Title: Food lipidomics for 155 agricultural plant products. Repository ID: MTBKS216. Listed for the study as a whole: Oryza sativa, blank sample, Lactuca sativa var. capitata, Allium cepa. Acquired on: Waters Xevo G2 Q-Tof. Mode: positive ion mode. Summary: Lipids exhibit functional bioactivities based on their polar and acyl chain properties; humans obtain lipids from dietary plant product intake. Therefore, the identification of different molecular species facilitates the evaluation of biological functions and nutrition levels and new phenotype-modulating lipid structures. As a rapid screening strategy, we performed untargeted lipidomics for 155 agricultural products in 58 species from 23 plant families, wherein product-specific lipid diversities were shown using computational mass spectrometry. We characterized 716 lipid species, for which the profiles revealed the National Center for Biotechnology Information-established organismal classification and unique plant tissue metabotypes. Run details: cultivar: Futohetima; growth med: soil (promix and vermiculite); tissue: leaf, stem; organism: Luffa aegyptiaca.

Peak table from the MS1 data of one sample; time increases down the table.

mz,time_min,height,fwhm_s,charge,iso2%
676.6066,8.98,3.5e2,7,-,-
149.9363,9.00,7.6e2,6,-,-
760.5744,9.00,7.2e2,5,-,-
423.3963,9.00,6.9e2,7,-,-
993.8751,9.00,6.7e2,8,-,-
923.7221,9.00,5.5e2,6,-,-
129.1037,9.00,4.7e2,6,-,-
396.3641,9.00,3.9e2,7,-,-
892.5320,9.00,3.1e2,8,-,-
693.6433,9.02,7.5e2,7,-,-
1019.9171,9.02,6.2e2,6,-,-
906.8444,9.02,4.8e2,11,-,-
890.0369,9.02,3.5e2,7,2,-
692.6304,9.03,1.6e3,7,1,15
1018.8958,9.03,7.6e2,8,-,-
839.7824,9.03,7.4e2,10,-,-
395.3679,9.03,7.2e2,7,-,-
906.8293,9.03,5.6e2,5,-,-
1032.9371,9.03,3.2e2,5,1,-
907.7774,9.04,1.2e3,4,1,-
889.5265,9.04,7.6e2,4,-,-
994.8654,9.04,5.0e2,7,1,-
958.8710,9.04,4.6e2,5,-,-
880.8249,9.04,3.6e2,5,-,-
838.7912,9.05,1.1e3,7,-,-
946.8551,9.05,6.4e2,3,-,-
973.8497,9.05,5.3e2,6,-,-
946.8924,9.05,3.8e2,3,-,-
865.7907,9.06,6.6e2,6,-,-
831.7680,9.06,6.3e2,8,-,-
129.1084,9.06,3.3e2,4,-,-
832.7849,9.07,6.9e2,5,1,-
693.4470,9.07,4.4e2,7,-,-
692.6221,9.08,1.0e3,3,-,-
824.7486,9.08,6.8e2,1,-,-
712.4817,9.08,5.9e2,3,-,-
720.6595,9.08,4.5e2,6,-,-
142.1238,9.08,3.8e2,2,-,-
832.7677,9.08,6.8e2,7,-,-
301.2157,9.08,5.0e2,6,-,-
1032.7931,9.08,3.7e2,2,-,-
392.2862,9.09,7.6e2,4,-,-
758.5707,9.09,7.4e2,4,-,-
155.1160,9.09,5.1e2,4,-,-
1023.8898,9.09,1.5e3,4,1,-
982.8640,9.09,4.0e2,4,-,-
842.7777,9.09,3.9e2,2,-,-
958.8526,9.09,3.8e2,2,-,-
934.8359,9.09,3.7e2,4,-,-
693.4358,9.09,3.3e2,5,-,-
891.8204,9.10,1.4e3,3,-,-
790.7370,9.10,9.4e2,3,-,-
748.6826,9.10,7.6e2,2,-,-
183.1524,9.10,7.5e2,4,-,-
833.7614,9.10,4.5e2,3,-,-
940.8307,9.10,1.5e3,4,-,-
864.7978,9.10,1.4e3,6,1,24
932.8410,9.10,6.6e2,1,-,-
411.3892,9.10,3.9e2,2,-,-
890.8172,9.11,1.4e3,5,-,-
536.4268,9.11,1.4e3,3,-,-
1063.9155,9.11,5.2e2,3,-,-
852.7902,9.11,4.8e2,2,1,-
695.4549,9.11,4.1e2,4,-,-
873.5890,9.11,3.1e2,2,-,-
391.2869,9.11,1.4e3,6,-,-
892.8206,9.11,5.2e2,2,-,-
916.8528,9.11,3.4e2,4,1,-
824.7691,9.11,3.4e2,3,-,-
170.1265,9.12,1.2e3,5,-,-
1064.9362,9.12,6.8e2,3,-,-
756.5306,9.12,5.8e2,6,-,-
972.8480,9.12,3.9e2,2,-,-
1050.9118,9.12,3.7e2,3,-,-
944.8383,9.12,1.1e3,3,-,-
139.1231,9.12,5.1e2,6,-,-
692.6490,9.12,4.4e2,4,-,-
907.5286,9.13,4.6e2,6,-,-
171.1459,9.13,4.2e2,9,-,-
987.8473,9.13,3.6e2,3,-,-
941.8324,9.13,9.2e2,4,-,-
188.9582,9.13,8.1e2,5,-,-
155.1217,9.13,6.4e2,2,-,-
1019.9122,9.13,3.4e2,2,-,-
694.4382,9.13,3.2e2,3,-,-
688.4903,9.13,1.2e3,10,-,-
149.0243,9.13,1.1e3,16,-,-
876.7897,9.13,5.2e2,3,-,-
714.5130,9.13,4.5e2,3,-,-
734.6688,9.13,3.2e2,2,-,-
780.5434,9.14,6.0e2,1,-,-
838.7868,9.14,5.2e2,3,-,-
137.1088,9.14,3.7e2,9,-,-
712.4912,9.14,8.3e2,2,-,-
894.5368,9.14,7.8e2,8,-,-
758.5644,9.14,5.7e2,2,-,-
158.1557,9.14,4.2e2,2,-,-
660.6613,9.15,1.2e3,5,1,-
114.0922,9.15,7.2e2,11,-,-
932.8583,9.15,5.0e2,2,1,-
207.1615,9.15,4.5e2,3,-,-
575.4978,9.15,3.9e2,4,-,-
945.8534,9.15,9.1e2,6,-,-
940.8245,9.15,8.7e2,1,-,-
967.8559,9.15,3.9e2,2,-,-
852.8176,9.15,3.7e2,2,-,-
969.8579,9.16,1.2e3,3,-,-
780.5553,9.16,5.4e2,3,-,-
972.8921,9.16,4.7e2,5,-,-
942.8547,9.16,4.0e2,2,-,-
970.8646,9.16,1.4e3,3,-,-
183.1457,9.16,8.6e2,2,-,-
864.7917,9.16,7.2e2,2,-,-
917.8327,9.16,7.1e2,3,-,-
877.8162,9.16,3.5e2,2,-,-
1022.8977,9.17,8.3e2,1,-,-
217.1956,9.17,3.9e2,3,-,-
1353.4198,9.17,3.9e2,1,-,-
391.2846,9.17,1.5e3,4,-,-
190.9581,9.17,8.9e2,3,-,-
114.0930,9.17,7.8e2,3,-,-
710.4779,9.17,7.0e2,3,-,-
782.5702,9.17,6.2e2,3,-,-
852.8030,9.17,5.1e2,2,-,-
151.1204,9.17,4.7e2,2,-,-
933.7843,9.17,4.5e2,3,-,-
170.1568,9.17,3.3e2,2,-,-
1018.9148,9.17,3.3e2,4,-,-
978.8934,9.17,3.1e2,2,-,-
688.4793,9.17,1.1e3,3,-,-
971.8833,9.17,1.1e3,3,-,-
710.4601,9.17,4.3e2,2,-,-
167.0366,9.17,4.0e2,3,-,-
675.5851,9.17,3.8e2,3,-,-
689.5091,9.17,3.6e2,2,-,-
1350.3734,9.18,8.0e2,2,-,-
956.8699,9.18,6.4e2,2,1,-
139.1266,9.18,4.3e2,2,-,-
1374.2995,9.18,4.0e2,2,-,-
908.5305,9.18,3.2e2,3,1,-
171.1444,9.18,6.8e2,3,-,-
708.6686,9.18,6.1e2,4,-,-
738.7119,9.18,5.6e2,4,1,-
1033.8859,9.18,4.9e2,3,-,-
1355.3739,9.19,6.2e2,2,1,-
671.4615,9.19,4.9e2,1,-,-
156.1400,9.19,4.7e2,3,-,-
393.3506,9.19,4.4e2,5,-,-
865.8029,9.19,4.2e2,2,-,-
1020.8937,9.19,4.0e2,1,-,-
969.8644,9.19,1.4e3,3,-,-
1351.3730,9.19,1.0e3,6,1,-
957.8599,9.19,6.6e2,3,1,-
675.6168,9.19,5.0e2,2,-,-
411.3921,9.19,4.8e2,2,-,-
1358.2429,9.19,4.0e2,2,-,-
870.7818,9.19,3.6e2,2,-,-
1022.8724,9.20,8.3e2,1,-,-
690.5061,9.20,8.1e2,5,-,-
873.5859,9.20,5.2e2,2,-,-
714.5131,9.20,5.1e2,7,1,-
199.1683,9.20,4.2e2,5,-,-
279.1663,9.20,3.9e2,2,-,-
750.7010,9.20,3.4e2,3,-,-
978.8590,9.20,1.6e3,5,1,-
125.1087,9.20,5.9e2,10,-,-
934.7834,9.20,4.7e2,1,-,-
850.7806,9.20,3.6e2,3,-,-
147.9338,9.21,9.4e2,5,-,-
994.8322,9.21,7.3e2,1,-,-
191.1804,9.21,5.4e2,6,-,-
780.5406,9.21,4.8e2,3,-,-
848.7751,9.21,4.5e2,2,-,-
207.1640,9.21,4.0e2,9,-,-
1373.2760,9.21,3.4e2,2,-,-
137.1054,9.21,3.4e2,2,-,-
891.8087,9.21,1.3e3,4,-,-
970.8765,9.21,1.1e3,3,1,-
739.7232,9.21,5.7e2,2,-,-
747.6263,9.21,5.7e2,2,-,-
1019.8714,9.21,3.4e2,3,-,-
149.9309,9.21,7.3e2,2,-,-
279.1605,9.21,4.5e2,5,-,-
892.8274,9.21,4.5e2,6,-,-
709.6594,9.21,4.3e2,4,-,-
1049.9290,9.21,4.0e2,2,-,-
878.8076,9.21,3.6e2,3,-,-
675.6054,9.22,6.4e2,2,-,-
716.5299,9.22,5.2e2,2,-,-
849.7679,9.22,3.5e2,3,-,-
410.3799,9.22,1.2e3,4,-,-
853.8000,9.22,9.9e2,2,-,-
183.1490,9.22,8.4e2,4,-,-
395.3672,9.22,6.7e2,5,-,-
1035.8481,9.22,6.1e2,3,-,-
396.3683,9.22,3.9e2,4,-,-
689.4966,9.22,3.8e2,4,-,-
680.6300,9.22,3.6e2,1,-,-
682.6476,9.22,3.2e2,4,-,-
1020.8827,9.23,1.0e3,2,-,-
155.1192,9.23,5.6e2,8,-,-
932.8674,9.23,5.0e2,3,1,-
734.6679,9.23,4.7e2,3,1,-
738.6964,9.23,4.4e2,4,-,-
706.6308,9.23,3.9e2,2,-,-
301.2200,9.23,4.8e2,5,-,-
738.7277,9.23,4.7e2,3,-,-
114.0959,9.23,3.3e2,3,-,-
902.7970,9.24,7.0e2,3,-,-
1021.8698,9.24,6.5e2,3,-,-
129.1034,9.24,6.0e2,3,-,-
851.7693,9.24,4.6e2,3,-,-
1062.8892,9.24,4.1e2,3,-,-
715.4976,9.24,3.4e2,3,-,-
890.8075,9.25,1.6e3,8,-,-
848.7483,9.25,9.6e2,4,-,-
758.5583,9.25,9.1e2,4,1,-
712.4824,9.25,5.6e2,4,-,-
1063.8930,9.25,5.4e2,5,1,-
908.5208,9.25,5.3e2,4,-,-
708.6741,9.25,5.3e2,2,-,-
338.3442,9.25,4.5e2,5,-,-
780.5468,9.25,4.1e2,3,-,-
893.8370,9.25,3.8e2,11,-,-
919.8540,9.26,3.9e2,4,-,-
573.4852,9.26,3.7e2,7,-,-
217.1086,9.26,3.2e2,4,-,-
747.5992,9.27,1.5e3,5,-,-
1020.8699,9.27,1.3e3,4,-,-
1108.9202,9.27,4.9e2,5,-,-
1291.4060,9.27,4.8e2,2,1,-
1082.7217,9.27,4.6e2,9,-,-
998.7783,9.27,4.6e2,4,-,-
1084.7240,9.27,4.4e2,7,-,-
427.3819,9.27,4.3e2,4,-,-
721.6558,9.27,4.0e2,4,-,-
998.8385,9.27,3.5e2,4,-,-
916.8323,9.28,1.5e3,10,1,52
997.7971,9.28,7.8e2,6,-,-
894.8379,9.28,5.4e2,5,1,-
1006.9128,9.28,4.5e2,5,-,-
710.4846,9.28,3.9e2,6,-,-
1036.9051,9.29,5.7e2,7,-,-
1062.8691,9.29,5.0e2,5,-,-
142.1256,9.29,4.6e2,8,-,-
137.1069,9.29,4.1e2,4,-,-
1006.8555,9.29,4.1e2,7,1,-
747.6091,9.30,1.2e3,9,-,-
829.7158,9.30,9.2e2,3,-,-
1083.7218,9.30,6.4e2,9,-,-
171.1474,9.30,5.0e2,4,-,-
1081.6806,9.30,4.8e2,4,-,-
756.5613,9.30,4.0e2,5,-,-
149.9282,9.31,7.4e2,5,-,-
998.8021,9.31,5.0e2,6,-,-
877.8003,9.31,4.2e2,7,-,-
757.5552,9.31,3.5e2,6,-,-
688.4893,9.32,1.6e3,13,-,-
920.8563,9.32,1.5e3,5,-,-
829.6995,9.32,1.4e3,7,-,-
1050.9163,9.32,7.2e2,6,1,-
888.7611,9.32,6.4e2,6,-,-
883.7653,9.32,3.5e2,4,-,-
1123.9655,9.32,3.4e2,3,-,-
392.2833,9.32,3.4e2,4,-,-
880.8247,9.33,1.5e3,5,-,-
890.7951,9.33,8.5e2,4,-,-
690.5007,9.33,6.0e2,11,-,-
537.4449,9.33,5.5e2,8,-,-
894.5433,9.33,5.4e2,4,-,-
921.8756,9.33,4.8e2,4,-,-
848.7664,9.33,4.1e2,7,-,-
907.8505,9.33,4.0e2,3,-,-
713.4841,9.33,3.9e2,6,-,-
919.8353,9.34,9.6e2,7,-,-
1021.8533,9.34,7.3e2,5,-,-
427.3746,9.34,7.3e2,5,-,-
889.8107,9.34,5.0e2,3,-,-
156.1381,9.34,3.1e2,5,-,-
996.8781,9.35,1.0e3,6,-,-
919.8476,9.35,7.9e2,4,-,-
190.9627,9.35,5.3e2,4,-,-
167.0357,9.35,3.6e2,3,-,-
780.5330,9.35,3.3e2,3,-,-
1036.8858,9.36,5.4e2,3,-,-
876.7789,9.36,4.1e2,7,-,-
948.8503,9.36,3.6e2,4,-,-
997.8966,9.37,6.3e2,9,-,-
156.1423,9.37,3.0e2,5,-,-
893.5450,9.38,7.0e2,1,1,-
716.5292,9.38,4.4e2,2,-,-
689.4912,9.38,4.1e2,10,-,-
207.1577,9.38,3.4e2,8,-,-
695.4620,9.38,3.1e2,9,-,-
170.1314,9.39,1.3e3,8,1,-
872.5852,9.39,9.8e2,5,-,-
536.4454,9.39,8.9e2,2,-,-
945.8450,9.39,8.1e2,3,-,-
956.8414,9.39,6.1e2,2,-,-
338.3407,9.39,4.7e2,9,-,-
720.6675,9.39,4.7e2,5,-,-
155.1200,9.39,4.4e2,4,-,-
892.8328,9.39,3.3e2,1,-,-
943.8431,9.39,7.8e2,2,-,-
149.0200,9.39,6.4e2,2,-,-
736.6909,9.39,3.2e2,3,-,-
720.6573,9.39,6.1e2,6,1,-
721.4681,9.39,4.6e2,2,-,-
155.1113,9.39,3.8e2,4,-,-
301.2193,9.39,3.1e2,4,-,-
188.9603,9.40,6.9e2,7,-,-
823.7317,9.40,6.6e2,1,-,-
149.9326,9.40,1.2e3,10,-,-
546.5116,9.40,7.8e2,5,-,-
933.8702,9.40,6.0e2,4,-,-
932.8814,9.40,4.9e2,3,-,-
392.2868,9.40,4.5e2,6,-,-
114.0948,9.40,4.2e2,4,-,-
850.7761,9.40,3.2e2,4,-,-
946.8655,9.41,1.6e3,7,-,-
690.5108,9.41,7.4e2,5,-,-
756.5546,9.41,6.1e2,2,-,-
780.5456,9.41,5.0e2,4,-,-
728.6995,9.41,4.3e2,2,-,-
199.1742,9.41,4.0e2,2,-,-
301.2127,9.41,3.8e2,2,-,-
713.4971,9.41,3.1e2,2,-,-
942.8509,9.41,1.7e3,4,-,-
410.3853,9.41,6.4e2,6,-,-
861.8309,9.41,5.7e2,4,-,-
139.1214,9.41,5.1e2,6,-,-
562.5352,9.41,4.5e2,3,-,-
907.5250,9.41,4.0e2,9,-,-
217.1092,9.41,3.2e2,3,-,-
573.4812,9.41,3.1e2,6,-,-
943.8659,9.42,9.9e2,1,-,-
859.8200,9.42,5.9e2,1,-,-
910.7981,9.42,5.5e2,4,-,-
712.5042,9.42,5.0e2,1,-,-
151.1230,9.42,4.9e2,3,-,-
728.6855,9.42,4.0e2,2,-,-
207.1543,9.42,3.6e2,1,-,-
824.7643,9.42,3.3e2,3,-,-
693.4377,9.42,3.3e2,1,-,-
893.5398,9.42,8.2e2,4,-,-
167.0372,9.42,4.6e2,2,-,-
846.8137,9.42,4.2e2,2,-,-
974.8836,9.42,4.2e2,6,1,-
845.8118,9.42,3.2e2,2,-,-
861.8005,9.42,3.2e2,5,-,-
943.8312,9.43,8.7e2,2,-,-
125.1073,9.43,8.0e2,3,-,-
155.1160,9.43,5.6e2,2,-,-
846.8015,9.43,4.4e2,3,-,-
909.6390,9.43,4.0e2,2,-,-
844.7911,9.43,1.0e3,3,-,-
688.4984,9.43,8.7e2,3,-,-
823.7174,9.43,5.9e2,2,-,-
907.8515,9.43,5.5e2,2,-,-
859.7865,9.43,5.1e2,4,-,-
758.5437,9.43,4.8e2,2,-,-
710.4611,9.43,4.8e2,3,-,-
279.1604,9.43,4.6e2,10,-,-
714.5074,9.43,4.6e2,2,-,-
930.8521,9.43,1.5e3,3,-,-
758.5736,9.43,4.3e2,3,-,-
710.4776,9.43,4.1e2,2,-,-
728.6746,9.43,3.8e2,3,-,-
947.8772,9.44,9.0e2,7,-,-
846.7851,9.44,6.4e2,2,-,-
129.1054,9.44,5.7e2,2,-,-
689.4787,9.44,5.0e2,1,-,-
947.8259,9.44,4.8e2,3,-,-
423.4031,9.44,3.6e2,3,-,-
860.8116,9.44,1.2e3,4,-,-
888.8282,9.44,6.8e2,1,1,21
866.8246,9.44,3.7e2,3,-,-
128.1082,9.45,1.1e3,8,-,-
844.7789,9.45,7.4e2,2,-,-
866.8058,9.45,5.2e2,3,-,-
410.3907,9.45,4.0e2,2,-,-
847.8091,9.45,3.1e2,4,-,-
149.0240,9.45,1.0e3,5,-,-
301.2184,9.45,5.6e2,2,-,-
984.8895,9.45,5.3e2,1,-,-
780.5540,9.45,4.2e2,3,-,-
715.4236,9.46,6.1e2,1,-,-
909.6243,9.46,5.1e2,6,-,-
786.6049,9.46,3.4e2,2,-,-
183.1508,9.46,6.8e2,11,-,-
948.8772,9.46,6.5e2,2,-,-
114.0931,9.47,8.1e2,5,-,-
894.5357,9.47,7.7e2,2,1,-
151.1266,9.47,5.1e2,5,-,-
142.1238,9.47,4.4e2,10,-,-
395.3586,9.47,4.1e2,3,-,-
758.5579,9.47,3.3e2,2,-,-
756.5662,9.47,5.8e2,2,-,-
933.8797,9.47,5.3e2,3,-,-
892.8167,9.47,4.2e2,4,-,-
